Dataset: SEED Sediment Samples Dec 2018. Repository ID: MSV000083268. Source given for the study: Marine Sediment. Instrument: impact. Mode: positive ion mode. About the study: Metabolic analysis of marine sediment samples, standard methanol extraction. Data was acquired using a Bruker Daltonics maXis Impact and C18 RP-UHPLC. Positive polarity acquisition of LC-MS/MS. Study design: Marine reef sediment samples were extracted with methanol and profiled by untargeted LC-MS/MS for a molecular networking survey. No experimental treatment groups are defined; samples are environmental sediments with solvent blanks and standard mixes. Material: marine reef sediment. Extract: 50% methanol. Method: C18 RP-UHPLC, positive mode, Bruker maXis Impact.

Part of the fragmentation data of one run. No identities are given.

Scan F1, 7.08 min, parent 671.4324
Mass | Int.
--- | ---
671.4343 | 100
668.3985 | 4
668.8959 | 3
262.9246 | 3

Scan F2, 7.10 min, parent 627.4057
Mass | Int.
--- | ---
627.4084 | 100
624.0316 | 28
625.0428 | 4
158.9645 | 3
542.0193 | 2
624.8859 | 2
477.9943 | 2
456.9872 | 2
226.9530 | 2

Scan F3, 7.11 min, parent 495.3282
Mass | Int.
--- | ---
251.0652 | 100
495.3277 | 63
493.2908 | 37
363.1911 | 37
171.0990 | 22
381.1662 | 15
252.0697 | 12
120.9659 | 11
364.1946 | 9
160.9979 | 7
153.0907 | 6
131.1062 | 4
265.0818 | 4
226.9477 | 4
158.9652 | 3
172.1007 | 2

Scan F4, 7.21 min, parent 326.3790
Mass | Int.
--- | ---
326.3782 | 100
186.2227 | 25
184.2051 | 6
187.2276 | 3

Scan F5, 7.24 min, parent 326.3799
Mass | Int.
--- | ---
326.3783 | 100
186.2198 | 16
187.2250 | 3

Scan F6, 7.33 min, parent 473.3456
Mass | Int.
--- | ---
473.3458 | 100
471.2397 | 14
200.9500 | 5

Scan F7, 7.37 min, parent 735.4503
Mass | Int.
--- | ---
735.4503 | 100
226.9509 | 7
733.4717 | 7
200.9510 | 6
128.9540 | 5
262.9222 | 5
158.9633 | 4

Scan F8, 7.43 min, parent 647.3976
Mass | Int.
--- | ---
647.3990 | 100
533.1323 | 6
644.8678 | 5
645.0148 | 5

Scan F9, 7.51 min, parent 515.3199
Mass | Int.
--- | ---
515.3187 | 100
315.1451 | 2

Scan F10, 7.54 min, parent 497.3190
Mass | Int.
--- | ---
497.3193 | 100
90.9769 | 3
158.9625 | 3
128.9540 | 3
226.9483 | 2

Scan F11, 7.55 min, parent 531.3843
Mass | Int.
--- | ---
531.3857 | 100
529.3340 | 68
497.3177 | 9
497.8193 | 5
90.9778 | 4
200.9486 | 4

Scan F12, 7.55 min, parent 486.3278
Mass | Int.
--- | ---
133.1017 | 100
149.0953 | 48
171.1021 | 27
265.0835 | 25
158.9634 | 24
79.0557 | 24
151.0822 | 23
147.0829 | 22
90.9762 | 21
134.1031 | 18

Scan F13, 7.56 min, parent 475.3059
Mass | Int.
--- | ---
475.3060 | 100
472.2978 | 3
200.9495 | 2
473.3509 | 2

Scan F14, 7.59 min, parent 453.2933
Mass | Int.
--- | ---
453.2928 | 100
103.0757 | 3
175.7655 | 2

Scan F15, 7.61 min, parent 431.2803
Mass | Int.
--- | ---
431.2802 | 100
90.9774 | 9
311.2934 | 5
147.1010 | 4
429.2953 | 4
157.0028 | 4
226.9508 | 4
373.2382 | 4
158.9593 | 4

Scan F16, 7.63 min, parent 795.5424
Mass | Int.
--- | ---
795.5441 | 100

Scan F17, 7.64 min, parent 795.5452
Mass | Int.
--- | ---
795.5442 | 100
795.3932 | 1

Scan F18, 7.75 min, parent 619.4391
Mass | Int.
--- | ---
619.4394 | 100
540.0057 | 12
477.9894 | 5
558.0167 | 4
393.9705 | 2
455.9866 | 2
475.9926 | 2
413.9771 | 2
415.9705 | 1
331.9544 | 1
541.0073 | 1
351.9592 | 1
457.9850 | 1
289.9437 | 1
269.9359 | 1
333.9491 | 1

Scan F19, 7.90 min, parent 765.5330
Mass | Int.
--- | ---
765.5331 | 100
226.9522 | 11
158.9660 | 5
200.9549 | 4
216.9222 | 3
368.8869 | 3
763.4919 | 2
494.8230 | 2

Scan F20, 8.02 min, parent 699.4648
Mass | Int.
--- | ---
699.4656 | 100
226.9481 | 11
158.9643 | 3
232.9131 | 2

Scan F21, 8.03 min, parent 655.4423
Mass | Int.
--- | ---
655.4400 | 100

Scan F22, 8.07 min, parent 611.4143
Mass | Int.
--- | ---
611.4139 | 100
200.9522 | 12
128.9547 | 2
216.9249 | 2
226.9533 | 2
609.3504 | 2

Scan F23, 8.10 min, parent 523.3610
Mass | Int.
--- | ---
523.3618 | 100
523.6010 | 5

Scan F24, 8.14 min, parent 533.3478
Mass | Int.
--- | ---
533.3492 | 100
200.9545 | 18
531.3562 | 7

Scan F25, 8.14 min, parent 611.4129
Mass | Int.
--- | ---
611.4153 | 100
200.9505 | 32
158.9645 | 8
226.9573 | 4

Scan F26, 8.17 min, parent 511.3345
Mass | Int.
--- | ---
511.3353 | 100
287.0602 | 7
509.3652 | 5

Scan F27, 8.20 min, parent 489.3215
Mass | Int.
--- | ---
489.3207 | 100
216.9223 | 14
158.9630 | 11
265.0829 | 10
226.9525 | 6
90.9763 | 5

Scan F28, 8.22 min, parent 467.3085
Mass | Int.
--- | ---
467.3084 | 100
464.3283 | 4

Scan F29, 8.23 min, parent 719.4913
Mass | Int.
--- | ---
719.4908 | 100
226.9531 | 3
200.9530 | 3
174.9504 | 2
310.9267 | 2
716.4556 | 2
158.9621 | 2
391.2596 | 1

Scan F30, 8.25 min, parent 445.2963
Mass | Int.
--- | ---
445.2954 | 100
128.9525 | 16
210.1462 | 8

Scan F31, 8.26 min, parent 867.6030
Mass | Int.
--- | ---
867.6035 | 100
226.9513 | 6
200.9545 | 4
90.9778 | 3
158.9655 | 3
216.9230 | 2
394.8904 | 2

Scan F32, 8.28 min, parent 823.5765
Mass | Int.
--- | ---
823.5763 | 100
226.9521 | 1
216.9240 | 1
200.9522 | 1
820.5367 | 1
344.8718 | 1
411.1859 | 1
821.5447 | 1

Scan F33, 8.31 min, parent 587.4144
Mass | Int.
--- | ---
587.4138 | 100
200.9486 | 3
558.0246 | 3
584.3804 | 2

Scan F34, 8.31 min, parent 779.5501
Mass | Int.
--- | ---
779.5502 | 100
437.1857 | 1
309.2827 | 1

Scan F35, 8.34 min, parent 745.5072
Mass | Int.
--- | ---
745.5081 | 100
200.9522 | 2
226.9534 | 1
336.9302 | 1
404.9122 | 1

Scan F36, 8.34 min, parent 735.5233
Mass | Int.
--- | ---
735.5239 | 100
200.9518 | 1

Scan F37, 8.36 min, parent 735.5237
Mass | Int.
--- | ---
735.5228 | 100
200.9514 | 2
226.9564 | 1
336.9268 | 1
158.9624 | 1
732.5001 | 1
309.2843 | 1
394.8844 | 1

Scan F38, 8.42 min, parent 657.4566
Mass | Int.
--- | ---
657.4581 | 100
200.9499 | 16
327.2235 | 5

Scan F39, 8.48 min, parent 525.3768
Mass | Int.
--- | ---
525.3781 | 100
522.5983 | 13
523.3605 | 13
252.8766 | 6
216.9360 | 6

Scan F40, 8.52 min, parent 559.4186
Mass | Int.
--- | ---
559.4178 | 100
158.9636 | 19
557.3992 | 9
216.9252 | 7
226.9519 | 5
90.9773 | 5
128.9511 | 4
80.9480 | 4

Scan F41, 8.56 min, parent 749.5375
Mass | Int.
--- | ---
749.5404 | 100
226.9516 | 9
158.9634 | 8
216.9204 | 5
200.9494 | 4
90.9775 | 2

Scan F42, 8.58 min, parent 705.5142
Mass | Int.
--- | ---
705.5118 | 100
226.9531 | 9
158.9631 | 7
174.9548 | 1
644.0057 | 1
200.9538 | 1
362.9243 | 1

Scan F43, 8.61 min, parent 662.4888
Mass | Int.
--- | ---
662.4908 | 100
200.9500 | 9
326.8941 | 6
206.8946 | 4
128.9552 | 4
158.9642 | 4

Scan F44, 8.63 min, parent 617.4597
Mass | Int.
--- | ---
617.4603 | 100
540.0068 | 39
477.9908 | 16
558.0173 | 14
455.9865 | 9
393.9730 | 8
475.9941 | 8
415.9716 | 6
331.9530 | 6
413.9755 | 5
351.9600 | 4
289.9463 | 4
373.9653 | 3
269.9316 | 3
353.9588 | 3
349.9650 | 3
216.9214 | 3
457.9825 | 2
290.0060 | 2
309.9545 | 2
287.9417 | 2
329.9535 | 2

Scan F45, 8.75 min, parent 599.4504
Mass | Int.
--- | ---
599.4497 | 100
200.9520 | 13
597.4311 | 4
596.6006 | 2
226.9534 | 2
311.2974 | 2
597.6019 | 1
597.3495 | 1

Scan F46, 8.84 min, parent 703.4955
Mass | Int.
--- | ---
703.4976 | 100
226.9506 | 21
158.9644 | 7
200.9554 | 3
294.9384 | 2
699.9921 | 2
362.9253 | 1

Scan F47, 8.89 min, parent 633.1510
Mass | Int.
--- | ---
633.1484 | 100
226.9548 | 4
329.2419 | 3
158.9613 | 3
631.4802 | 2
294.8679 | 2
200.9536 | 2
357.0730 | 1
90.9775 | 1
355.0721 | 1
356.0728 | 1
223.0637 | 1
227.0585 | 1

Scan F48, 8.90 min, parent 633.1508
Mass | Int.
--- | ---
633.1503 | 100
226.9517 | 10
158.9651 | 5
631.4819 | 4
294.8632 | 2
362.8550 | 2
90.9754 | 2
329.2459 | 2
357.0747 | 2
346.7904 | 2
311.2926 | 2

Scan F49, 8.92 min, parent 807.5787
Mass | Int.
--- | ---
807.5809 | 100
226.9533 | 7
158.9649 | 4
200.9510 | 4
336.9266 | 3
328.8907 | 2
216.9253 | 2
396.8850 | 2
465.2128 | 1

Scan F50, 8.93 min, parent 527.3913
Mass | Int.
--- | ---
527.3900 | 100
252.8784 | 11
184.8909 | 9
200.9509 | 8
320.8656 | 7
525.2932 | 6
524.8640 | 4
90.9770 | 4
524.6194 | 3
216.9186 | 3

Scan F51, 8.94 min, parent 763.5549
Mass | Int.
--- | ---
763.5554 | 100
226.9521 | 6
216.9240 | 3
200.9503 | 2
218.9198 | 2
90.9771 | 1
352.9006 | 1
158.9642 | 1
185.8891 | 1
284.9134 | 1

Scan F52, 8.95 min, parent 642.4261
Mass | Int.
--- | ---
200.9502 | 100
158.9657 | 83
312.3045 | 80
283.2648 | 77
226.9552 | 73
311.2982 | 60

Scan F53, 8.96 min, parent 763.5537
Mass | Int.
--- | ---
763.5560 | 100
226.9504 | 12
216.9217 | 7
158.9635 | 5
218.9214 | 5
352.9157 | 5
420.8853 | 4
200.9517 | 4
90.9753 | 3
294.8684 | 2
488.8712 | 2
362.9256 | 2
284.9183 | 2

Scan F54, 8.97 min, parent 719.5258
Mass | Int.
--- | ---
719.5283 | 100
174.9552 | 2
200.9529 | 1
310.9275 | 1
242.9379 | 1
320.8636 | 1
531.3602 | 1
378.9119 | 1
90.9749 | 1
226.9452 | 1
446.7989 | 1

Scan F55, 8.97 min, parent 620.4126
Mass | Int.
--- | ---
540.0067 | 100
477.9887 | 37
558.0174 | 34
393.9709 | 22
475.9920 | 21
455.9867 | 20
413.9775 | 15
415.9730 | 12
541.0084 | 11
351.9590 | 10
331.9525 | 8
289.9475 | 8
478.9882 | 7
353.9567 | 6
457.9855 | 5
333.9495 | 5
125.9898 | 5
291.9383 | 4
373.9623 | 4
349.9678 | 4
269.9347 | 4
559.0197 | 3

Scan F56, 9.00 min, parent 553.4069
Mass | Int.
--- | ---
550.6299 | 100
551.6328 | 40
553.4025 | 32
158.9640 | 26
226.9545 | 14
551.3588 | 11
128.9515 | 11
216.9214 | 10
80.9468 | 9

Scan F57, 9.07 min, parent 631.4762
Mass | Int.
--- | ---
631.4762 | 100
226.9524 | 24
226.8773 | 6
294.8684 | 6
158.9642 | 4
362.8596 | 4
90.9681 | 4
200.9528 | 4
184.8889 | 3

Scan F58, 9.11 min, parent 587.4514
Mass | Int.
--- | ---
587.4464 | 100
200.9510 | 12
184.8891 | 11
252.8748 | 7
185.8909 | 5
248.8854 | 5
558.0193 | 4

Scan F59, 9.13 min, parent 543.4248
Mass | Int.
--- | ---
543.4239 | 100
200.9527 | 13
540.5363 | 2
184.8907 | 1
252.8749 | 1
256.2652 | 1
311.2972 | 1
158.9640 | 1
294.8669 | 1
226.8775 | 1
226.9520 | 1
283.2607 | 1
320.8657 | 1
224.8786 | 1
257.2679 | 1

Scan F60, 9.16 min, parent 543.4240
Mass | Int.
--- | ---
543.4235 | 100
200.9527 | 77
216.9219 | 14
252.8807 | 12
64.9776 | 11
294.8675 | 11
320.8614 | 8
283.2609 | 8
226.8727 | 8
90.9741 | 8
540.5282 | 7
284.3026 | 6
336.9281 | 5

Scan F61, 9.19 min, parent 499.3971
Mass | Int.
--- | ---
499.3987 | 100
158.9637 | 17
226.9512 | 8
184.8891 | 7
90.9769 | 5
252.8780 | 3
320.8626 | 2
346.7873 | 1

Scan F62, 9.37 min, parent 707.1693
Mass | Int.
--- | ---
707.1687 | 100
200.9531 | 4
226.9508 | 2
158.9652 | 2
174.9523 | 1
90.9796 | 1
216.9249 | 1
310.9296 | 1
232.9108 | 1
310.8384 | 1
368.8859 | 1
64.9774 | 1
336.9234 | 1
370.8817 | 1

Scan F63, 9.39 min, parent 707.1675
Mass | Int.
--- | ---
707.1683 | 100
200.9524 | 25
158.9653 | 9
226.9503 | 8
336.9250 | 6
216.9207 | 4
90.9763 | 4
252.8734 | 3
705.5231 | 3
184.8906 | 3
300.8036 | 2
268.9390 | 2
174.9533 | 2
368.8851 | 2
232.9075 | 2
